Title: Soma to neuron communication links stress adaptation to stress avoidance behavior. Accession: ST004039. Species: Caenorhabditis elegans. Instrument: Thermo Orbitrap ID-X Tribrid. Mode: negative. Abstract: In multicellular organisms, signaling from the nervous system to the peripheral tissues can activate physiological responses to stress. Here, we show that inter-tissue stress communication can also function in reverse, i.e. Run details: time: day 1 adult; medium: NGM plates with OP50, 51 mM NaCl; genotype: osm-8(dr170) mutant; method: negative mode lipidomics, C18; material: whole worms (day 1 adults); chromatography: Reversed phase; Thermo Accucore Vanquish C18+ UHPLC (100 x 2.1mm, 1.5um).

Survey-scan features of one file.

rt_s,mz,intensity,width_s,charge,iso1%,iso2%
868,806.5318,8.2e4,8,-,-,-
868,675.4755,7.0e4,8,-,-,-
868,761.5351,5.6e4,6,-,-,-
868,280.2362,4.7e4,46,-,-,-
869,870.6215,2.6e5,12,1,49,-
869,794.5319,5.6e4,15,-,-,-
869,387.2748,5.1e4,40,-,-,-
869,798.5640,4.8e4,8,-,-,-
869,301.2171,4.4e4,72,-,-,-
869,425.2904,4.2e4,18,-,-,-
869,448.2266,4.1e4,43,-,-,-
869,436.1819,3.7e4,26,-,-,-
871,738.5434,1.5e5,11,1,34,-
871,754.5380,1.2e5,8,-,-,-
871,906.5437,6.9e4,6,-,-,-
871,543.2805,5.6e4,67,-,-,-
871,297.0973,4.7e4,12,-,-,-
871,411.2383,4.7e4,64,-,-,-
871,529.2285,4.0e4,12,-,-,-
872,762.5425,9.3e4,8,-,-,-
872,812.5789,8.0e4,6,-,-,-
872,786.5260,7.1e4,6,-,-,-
874,848.6453,1.6e5,8,1,53,-
874,1474.0850,1.0e5,8,1,66,-
874,481.4256,5.8e4,6,-,-,-
874,760.5490,4.9e4,6,-,-,-
874,503.2128,4.4e4,56,-,-,-
874,459.1867,4.2e4,14,-,-,-
875,685.5980,1.2e5,6,-,-,-
875,947.6664,9.8e4,6,1,54,-
875,357.1186,4.0e4,14,-,-,-
875,327.1081,3.8e4,32,-,-,-
877,868.5672,1.4e5,9,1,53,-
877,842.6265,1.1e5,8,1,53,-
877,921.6541,8.3e4,8,-,-,-
877,884.6367,5.9e4,14,-,-,-
877,623.4886,5.6e4,15,-,-,-
877,469.3530,5.3e4,119,-,-,-
877,437.2024,4.8e4,35,-,-,-
877,523.2756,4.2e4,21,-,-,-
879,820.6064,1.7e5,8,-,-,-
879,830.6265,1.0e5,6,-,-,-
879,772.5850,7.9e4,9,-,-,-
879,816.5755,6.2e4,9,-,-,-
879,357.2643,5.2e4,64,-,-,-
879,474.2859,4.7e4,44,-,-,-
879,399.3112,3.8e4,17,-,-,-
880,543.3171,5.1e4,40,-,-,-
880,573.3277,4.7e4,40,-,-,-
880,577.3229,4.6e4,30,-,-,-
880,416.0215,4.5e4,23,-,-,-
880,511.4000,3.8e4,11,-,-,-
880,589.3589,3.7e4,11,-,-,-
882,731.5695,1.5e5,8,-,-,-
882,289.9981,5.6e4,44,-,-,-
882,345.1186,5.6e4,9,-,-,-
882,367.2486,5.3e4,67,-,-,-
882,409.3319,5.2e4,91,-,-,-
882,402.2210,5.0e4,21,-,-,-
882,257.2120,4.9e4,23,-,-,-
882,261.1705,4.6e4,64,-,-,-
882,416.2003,4.5e4,20,-,-,-
882,309.2797,4.3e4,52,-,-,-
882,439.3059,4.2e4,14,-,-,-
882,429.3218,3.8e4,17,-,-,-
882,460.2630,3.8e4,20,-,-,-
883,501.3065,8.1e4,53,-,-,-
883,299.2589,8.0e4,394,-,-,-
883,295.2277,7.2e4,707,-,-,-
883,257.2395,6.0e4,195,-,-,-
883,499.2545,5.8e4,116,-,-,-
883,443.3009,5.5e4,17,-,-,-
883,331.2124,5.3e4,36,-,-,-
883,513.2701,5.0e4,20,-,-,-
883,457.3165,4.9e4,24,-,-,-
883,483.3322,4.9e4,79,-,-,-
883,295.1548,4.9e4,9,-,-,-
883,483.3687,4.7e4,62,-,-,-
885,844.6057,1.5e5,11,1,56,-
885,780.5537,1.1e5,15,1,59,-
885,405.2490,5.1e4,97,-,-,-
885,373.2591,4.4e4,18,-,-,-
885,474.2421,4.0e4,12,-,-,-
885,288.1168,3.8e4,14,-,-,-
886,357.1915,2.7e5,656,-,-,-
886,861.5966,1.4e5,14,1,50,-
886,920.6367,6.0e4,11,-,-,-
886,499.2907,5.9e4,44,-,-,-
886,459.2959,5.7e4,306,-,-,-
886,353.3057,5.6e4,88,-,-,-
886,573.2912,5.4e4,146,-,-,-
886,499.3272,4.9e4,76,-,-,-
886,471.3321,4.3e4,12,-,-,-
886,367.1758,4.2e4,43,-,-,-
886,481.3528,3.8e4,8,-,-,-
886,409.2955,3.7e4,27,-,-,-
888,725.5355,1.7e5,14,-,-,-
888,801.5276,7.8e4,11,1,62,-
888,784.5848,6.4e4,8,-,-,-
888,834.5776,6.1e4,11,-,-,-
888,270.2153,3.9e4,6,-,-,-
889,688.5273,2.5e5,8,1,39,-
889,740.5596,1.4e5,9,1,46,-
889,302.1688,3.8e4,21,-,-,-
889,605.3175,3.6e4,15,-,-,-
891,1022.6272,8.3e4,14,-,-,-
891,603.3019,4.5e4,21,-,-,-
891,415.3061,4.1e4,84,-,-,-
892,572.4316,2.5e5,8,1,41,-
892,796.5462,1.0e5,9,1,53,-
892,267.1600,5.0e4,61,-,-,-
892,353.1601,4.6e4,11,-,-,-
892,637.5043,4.4e4,12,-,-,-
892,513.3064,4.1e4,27,-,-,-
892,302.1324,3.6e4,11,-,-,-
894,738.5436,2.6e5,20,1,52,-
894,704.5227,1.3e5,8,-,-,-
894,953.6797,8.1e4,8,-,-,-
894,640.5518,4.6e4,12,-,-,-
894,463.3276,4.4e4,27,-,-,-
894,321.1917,4.1e4,36,-,-,-
895,764.5597,1.7e5,9,1,50,-
895,758.5598,1.3e5,9,-,-,-
895,812.5790,1.2e5,9,1,40,-
895,674.5123,9.9e4,8,-,-,-
895,800.5795,9.0e4,9,-,-,-
895,254.2204,3.9e4,32,-,-,-
897,812.5416,2.3e5,11,1,47,-
897,870.5829,1.3e5,9,1,47,-
897,874.5567,1.0e5,8,-,-,-
897,325.3110,5.4e4,271,-,-,-
897,932.6368,4.2e4,8,-,-,-
897,489.3063,3.9e4,15,-,-,-
898,816.5750,1.9e5,9,1,46,-
898,695.5026,1.1e5,8,-,-,-
898,847.6531,1.1e5,9,-,-,-
898,820.6057,9.4e4,9,1,44,-
898,474.2861,5.2e4,27,-,-,-
898,481.2287,4.3e4,26,-,-,-
898,309.1341,4.0e4,33,-,-,-
900,808.5464,2.0e5,8,1,55,-
900,598.5162,1.6e5,9,-,-,-
900,436.1820,4.5e4,11,-,-,-
900,317.9765,3.9e4,17,-,-,-
901,675.5194,1.7e5,18,-,-,-
903,850.5568,1.4e5,8,-,-,-
903,672.5779,1.3e5,8,-,-,-
904,748.3854,1.5e5,8,1,50,-
904,899.6455,9.3e4,9,1,63,-
904,834.5617,8.7e4,6,-,-,-
904,432.9531,4.3e4,32,-,-,-
904,587.3068,4.2e4,36,-,-,-
904,437.2023,3.6e4,18,-,-,-
906,784.5851,2.0e5,11,1,63,-
906,782.5308,9.0e4,9,-,-,-
906,713.5931,8.6e4,6,-,-,-
906,966.6401,7.3e4,6,1,52,-
906,466.3097,3.6e4,27,-,-,-
909,719.3138,6.4e4,21,-,-,-
909,327.1084,3.8e4,8,-,-,-
910,832.5463,2.5e5,8,1,52,-
910,261.1706,4.8e4,58,-,-,-
910,774.5644,4.5e4,6,-,-,-
910,490.2734,3.7e4,9,-,-,-
912,718.5830,2.7e5,8,-,-,-
912,802.5953,7.6e4,8,-,-,-
912,393.1762,4.3e4,59,-,-,-
912,270.2518,4.2e4,12,-,-,-
914,780.5538,1.6e5,8,-,-,-
914,637.5043,1.3e5,9,-,-,-
914,691.5640,9.4e4,6,-,-,-
914,330.1637,6.5e4,324,-,-,-
914,427.3424,5.1e4,72,-,-,-
914,284.1220,4.4e4,29,-,-,-
915,431.2282,2.7e5,643,-,-,-
915,814.5955,1.9e5,8,-,-,-
915,764.5588,1.9e5,11,1,60,-
915,676.5276,1.3e5,8,-,-,-
915,810.5622,1.3e5,6,-,-,-
915,325.2018,8.5e4,27,-,-,-
915,471.2233,8.2e4,37,-,-,-
915,545.2600,6.6e4,167,-,-,-
915,559.2755,5.8e4,119,-,-,-
915,281.1030,5.6e4,67,-,-,-
915,274.1012,5.4e4,56,-,-,-
915,339.2173,5.4e4,40,-,-,-
915,545.3327,5.4e4,62,-,-,-
915,348.1740,5.1e4,34,-,-,-
915,573.3277,4.7e4,17,-,-,-
915,559.3484,4.7e4,18,-,-,-
915,549.2548,4.5e4,47,-,-,-
915,589.3591,4.3e4,26,-,-,-
915,257.2120,4.2e4,27,-,-,-
915,523.2757,3.7e4,11,-,-,-
917,417.2126,2.7e5,731,-,-,-
917,850.6283,9.6e4,12,1,62,-
917,385.2592,9.1e4,34,-,-,-
917,806.5904,7.8e4,6,-,-,-
917,341.2693,7.8e4,18,-,-,-
917,529.2651,7.2e4,82,-,-,-
